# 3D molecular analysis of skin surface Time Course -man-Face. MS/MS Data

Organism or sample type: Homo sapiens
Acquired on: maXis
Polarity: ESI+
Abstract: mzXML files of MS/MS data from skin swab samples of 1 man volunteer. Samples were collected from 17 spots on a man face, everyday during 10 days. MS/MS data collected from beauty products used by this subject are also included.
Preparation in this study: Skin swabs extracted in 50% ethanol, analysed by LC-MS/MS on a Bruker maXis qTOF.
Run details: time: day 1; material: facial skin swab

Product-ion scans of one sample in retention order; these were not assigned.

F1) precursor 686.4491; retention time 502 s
S (above 40% of base peak) | 686.448
M (10-40%) | 683.955
W (below 10%) | 158.969,409.964,446.353,648.553,663.376,675.959,683.442,684.442

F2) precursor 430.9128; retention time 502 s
S (above 40% of base peak) | 226.951
M (10-40%) | 158.961,216.264,216.917,217.067,228.956,252.879,345.981,363.052,392.295

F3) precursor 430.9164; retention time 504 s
S (above 40% of base peak) | 226.953
M (10-40%) | 162.979,227.949,228.952,392.311,393.313,393.341,410.449,428.444,429.388

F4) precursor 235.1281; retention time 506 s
S (above 40% of base peak) | 235.130
M (10-40%) | 233.116

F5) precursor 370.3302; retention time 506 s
S (above 40% of base peak) | 329.240,368.427
M (10-40%) | 232.731,235.133,310.267,330.265,335.328,355.095,368.213,368.297

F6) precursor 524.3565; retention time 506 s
S (above 40% of base peak) | 524.360
M (10-40%) | 499.349,505.324
W (below 10%) | 184.885,331.226,457.174,464.291,514.869,521.465,522.384

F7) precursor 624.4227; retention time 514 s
S (above 40% of base peak) | 226.947,407.128,588.852,592.349,621.963,622.380,624.415
M (10-40%) | 489.303,598.706,599.077

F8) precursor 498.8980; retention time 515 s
S (above 40% of base peak) | 226.949,362.927
M (10-40%) | 158.961,295.960,439.809,443.071,458.374,495.836,496.435,497.356

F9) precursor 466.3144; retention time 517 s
S (above 40% of base peak) | 466.316
M (10-40%) | 120.894,165.013,200.954,239.157,429.300,430.286,463.536,463.776,464.424

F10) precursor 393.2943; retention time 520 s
S (above 40% of base peak) | 149.022,393.295
M (10-40%) | 121.022,167.040,168.038,227.187,230.931,349.235,378.415,391.311

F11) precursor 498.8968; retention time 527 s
S (above 40% of base peak) | 226.951
M (10-40%) | 158.962,362.925,448.775,497.360
W (below 10%) | 149.993,221.254,430.914,480.456,497.300

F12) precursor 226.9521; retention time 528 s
S (above 40% of base peak) | 158.964,191.176,198.098,225.074,225.110
M (10-40%) | 184.985,198.117
W (below 10%) | 209.113,220.219

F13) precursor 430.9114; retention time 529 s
S (above 40% of base peak) | 226.952
M (10-40%) | 107.086,331.260
W (below 10%) | 139.970,157.977,158.963,166.818,227.956,363.921,429.296

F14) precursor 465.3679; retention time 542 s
S (above 40% of base peak) | 465.369
M (10-40%) | 140.958,158.964,226.955,377.849,407.337,437.913,463.241,463.348

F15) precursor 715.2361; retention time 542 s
S (above 40% of base peak) | 164.922,232.906,300.895,647.255,648.269
M (10-40%) | 579.267,682.448,701.046,711.490,711.768

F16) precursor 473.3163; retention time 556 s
S (above 40% of base peak) | 471.330,473.321
M (10-40%) | 149.005,199.056,200.059,201.048,203.078,267.130,281.166,362.249

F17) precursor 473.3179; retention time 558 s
S (above 40% of base peak) | 202.055,473.321
M (10-40%) | 120.099,148.869,200.066,200.948,268.977,394.898,414.454,470.569

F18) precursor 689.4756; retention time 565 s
S (above 40% of base peak) | 653.452,653.955,689.479
M (10-40%) | 365.186,469.210,611.062,654.451,654.956,667.751,686.448

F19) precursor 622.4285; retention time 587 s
S (above 40% of base peak) | 622.433
M (10-40%) | 226.951,341.346,420.873,474.935,598.386,599.394,599.747,619.069,620.458

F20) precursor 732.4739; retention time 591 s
S (above 40% of base peak) | 698.486,698.985,699.492
M (10-40%) | 226.944,698.002,699.817,699.979,699.992
W (below 10%) | 634.864,698.672
